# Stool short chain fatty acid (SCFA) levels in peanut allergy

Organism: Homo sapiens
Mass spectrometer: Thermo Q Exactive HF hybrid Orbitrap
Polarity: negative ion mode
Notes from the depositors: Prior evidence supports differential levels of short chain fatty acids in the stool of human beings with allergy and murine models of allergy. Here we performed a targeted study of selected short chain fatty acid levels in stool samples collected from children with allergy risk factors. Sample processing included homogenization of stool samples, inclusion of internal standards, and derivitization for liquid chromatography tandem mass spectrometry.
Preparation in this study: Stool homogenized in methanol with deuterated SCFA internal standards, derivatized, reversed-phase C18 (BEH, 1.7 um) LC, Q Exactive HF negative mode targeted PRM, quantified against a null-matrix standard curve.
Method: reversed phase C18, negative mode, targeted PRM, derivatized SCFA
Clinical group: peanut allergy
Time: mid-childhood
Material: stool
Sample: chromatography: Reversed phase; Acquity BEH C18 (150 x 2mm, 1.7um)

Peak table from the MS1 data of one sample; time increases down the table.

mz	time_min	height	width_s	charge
257.104	10.30	3.6e4	2	-
230.078	10.30	3.5e4	3	-
307.143	10.31	4.2e4	2	-
239.123	10.31	3.8e4	3	-
151.025	10.32	4.0e4	6	-
176.022	10.33	3.5e4	3	-
199.083	10.33	4.3e4	4	-
161.011	10.34	3.9e4	5	-
166.025	10.35	4.4e4	4	-
188.067	10.36	3.9e4	4	-
166.081	10.36	3.5e4	2	-
291.100	10.39	4.4e4	4	-
311.101	10.40	3.9e4	6	-
200.082	10.41	4.4e4	2	-
154.025	10.41	3.8e4	2	-
296.998	10.43	4.5e4	4	-
211.098	10.44	3.7e4	4	-
165.030	10.45	4.4e4	4	-
363.133	10.45	4.4e4	4	-
261.074	10.45	4.4e4	5	-
310.117	10.46	4.5e4	8	-
231.063	10.46	4.2e4	3	-
317.127	10.46	3.9e4	3	-
161.065	10.47	4.3e4	3	-
358.127	10.47	3.8e4	4	-
268.121	10.48	4.2e4	2	-
156.077	10.48	4.2e4	2	-
201.097	10.48	3.9e4	5	-
242.087	10.49	3.9e4	1	-
302.126	10.49	3.7e4	4	-
263.115	10.49	3.6e4	4	-
350.137	10.50	3.8e4	2	-
188.023	10.51	4.3e4	2	-
172.072	10.51	4.3e4	2	-
239.094	10.51	4.0e4	3	-
150.030	10.51	3.6e4	2	-
340.153	10.51	3.9e4	3	-
167.093	10.55	4.4e4	2	-
311.101	10.55	4.4e4	8	-
299.101	10.55	4.4e4	3	-
213.063	10.56	4.5e4	6	-
221.087	10.57	4.2e4	6	-
199.083	10.58	4.5e4	8	-
264.074	10.58	4.2e4	3	-
212.983	10.61	3.9e4	2	-
274.131	10.64	4.2e4	4	-
279.121	10.64	4.4e4	5	-
233.984	10.65	4.0e4	5	-
201.097	10.68	4.3e4	5	-
381.143	10.68	4.2e4	5	-
334.117	10.69	4.5e4	6	-
345.132	10.69	4.0e4	3	-
367.164	10.70	4.5e4	7	-
261.089	10.70	4.4e4	2	-
164.947	10.72	4.4e4	3	-
334.127	10.74	3.8e4	4	-
173.058	10.76	4.5e4	3	-
233.984	10.76	4.2e4	5	-
349.117	10.77	4.2e4	3	-
346.127	10.82	4.5e4	4	-
247.103	10.82	4.5e4	5	-
180.088	10.82	4.4e4	3	-
321.132	10.82	4.3e4	4	-
263.079	10.82	3.9e4	5	-
323.101	10.82	3.9e4	2	-
230.087	10.83	4.3e4	6	-
354.143	10.84	4.5e4	5	-
263.126	10.84	4.2e4	5	-
175.081	10.84	4.1e4	3	-
184.915	10.88	4.2e4	8	-
364.128	10.89	4.1e4	2	-
279.121	10.89	4.2e4	3	-
196.083	10.89	3.9e4	3	-
176.022	10.90	3.9e4	5	-
233.155	10.90	4.4e4	3	-
354.143	10.90	4.1e4	4	-
345.132	10.92	4.4e4	5	-
193.109	10.92	4.4e4	4	-
